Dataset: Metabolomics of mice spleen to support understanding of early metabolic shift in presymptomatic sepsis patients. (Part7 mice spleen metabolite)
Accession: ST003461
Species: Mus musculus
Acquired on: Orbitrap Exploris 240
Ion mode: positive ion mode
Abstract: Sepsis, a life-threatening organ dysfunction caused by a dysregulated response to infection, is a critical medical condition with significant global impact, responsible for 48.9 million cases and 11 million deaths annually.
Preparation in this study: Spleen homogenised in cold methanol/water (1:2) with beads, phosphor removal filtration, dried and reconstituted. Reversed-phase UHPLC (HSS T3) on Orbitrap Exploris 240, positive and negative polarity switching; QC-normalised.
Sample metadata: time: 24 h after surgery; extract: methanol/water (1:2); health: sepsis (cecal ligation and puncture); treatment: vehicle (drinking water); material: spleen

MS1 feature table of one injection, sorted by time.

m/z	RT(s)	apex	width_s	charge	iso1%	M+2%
74.562	359	1.8e6	3	-	-	-
333.143	359	1.5e6	3	-	-	-
283.126	359	1.3e6	3	-	-	-
463.530	359	1.3e6	3	2	63	-
74.637	359	1.2e6	2	-	-	-
463.781	359	1.1e6	3	2	39	-
483.256	359	8.9e5	3	-	-	-
926.054	359	7.8e5	3	2	68	-
433.302	359	7.1e5	5	1	21	-
665.280	359	6.7e5	3	-	-	-
688.692	359	5.9e5	3	-	-	-
197.128	359	5.9e5	3	-	-	-
670.320	359	5.4e5	3	-	-	-
482.782	359	4.3e5	3	-	-	-
463.312	359	3.6e5	5	-	-	-
690.363	359	3.4e5	3	-	-	-
74.598	359	3.1e5	3	-	-	-
361.069	359	3.0e5	3	-	-	-
441.199	359	3.0e5	3	-	-	-
451.266	359	3.0e5	7	-	-	-
225.121	360	2.9e6	3	-	-	-
255.132	360	1.6e6	3	-	-	-
332.218	360	1.4e6	3	1	19	-
215.139	360	1.1e6	3	-	-	-
120.065	360	8.5e5	3	-	-	-
405.680	360	5.7e5	3	2	47	-
471.292	360	4.0e5	4	-	-	-
715.722	360	3.6e5	3	3	159	-
626.308	360	3.4e5	3	2	72	-
458.333	360	3.3e5	3	-	-	-
427.253	360	3.3e5	3	-	-	-
352.186	360	3.2e5	5	-	-	-
362.164	361	1.5e6	3	2	34	-
507.269	361	1.2e6	3	2	50	-
256.175	361	7.3e5	3	-	-	-
269.096	361	6.9e5	3	-	-	-
415.219	361	6.4e5	3	-	-	-
359.229	361	6.0e5	6	-	-	-
133.086	361	4.8e5	3	-	-	-
461.297	361	3.2e5	3	-	-	-
723.321	361	3.0e5	3	-	-	-
219.134	361	3.1e6	3	-	-	-
229.118	361	2.0e6	3	-	-	-
646.715	361	1.6e6	3	3	119	-
269.111	361	1.6e6	3	-	-	-
201.123	361	1.3e6	3	-	-	-
274.212	361	1.2e6	3	-	-	-
304.187	361	9.1e5	5	-	-	-
371.265	361	7.2e5	3	-	-	-
595.016	361	6.1e5	3	3	131	-
347.054	361	5.3e5	3	-	-	-
509.789	361	5.2e5	3	-	-	-
685.615	361	4.5e5	3	-	-	-
485.790	361	4.4e5	3	-	-	-
485.289	361	4.3e5	3	-	-	-
282.143	361	4.0e5	3	-	-	-
212.092	361	3.4e5	3	-	-	-
708.404	362	3.2e6	3	1	37	-
302.207	362	2.6e6	4	1	18	-
576.009	362	2.1e6	3	3	88	-
521.553	362	1.5e6	3	-	-	-
334.140	362	1.4e6	3	-	-	-
521.302	362	1.3e6	3	2	66	-
293.117	362	7.5e5	3	-	-	-
324.190	362	6.2e5	3	-	-	-
213.160	362	6.1e5	9	-	-	-
444.294	362	4.5e5	3	-	-	-
530.355	362	4.5e5	3	-	-	-
877.442	362	4.1e5	3	-	-	-
863.509	362	3.6e5	3	2	109	-
326.169	362	3.1e5	2	-	-	-
345.213	363	1.2e6	3	-	-	-
581.869	363	1.2e6	3	2	60	-
221.095	363	5.9e5	3	-	-	-
251.137	363	5.9e5	12	-	-	-
373.245	363	4.9e5	3	-	-	-
391.730	363	4.7e5	3	-	-	-
744.088	363	4.7e5	3	3	117	-
187.108	363	4.3e5	7	-	-	-
670.729	363	3.9e5	3	-	-	-
257.093	363	2.4e6	3	-	-	-
292.133	363	2.2e6	3	-	-	-
296.158	363	1.7e6	3	-	-	-
218.085	363	1.5e6	3	-	-	-
104.053	363	1.4e6	3	-	-	-
310.140	363	9.7e5	3	-	-	-
654.358	363	9.4e5	3	-	-	-
189.106	363	8.4e5	3	-	-	-
368.229	363	8.0e5	3	-	-	-
502.324	363	7.9e5	3	-	-	-
541.298	363	7.8e5	3	-	-	-
488.320	363	7.2e5	3	-	-	-
452.285	363	5.7e5	3	-	-	-
591.350	363	5.4e5	3	-	-	-
398.719	363	5.2e5	4	-	-	-
661.359	363	5.0e5	3	-	-	-
437.276	363	5.0e5	2	-	-	-
172.079	363	4.4e5	3	-	-	-
364.227	363	3.6e5	3	-	-	-
470.309	363	3.6e5	3	-	-	-
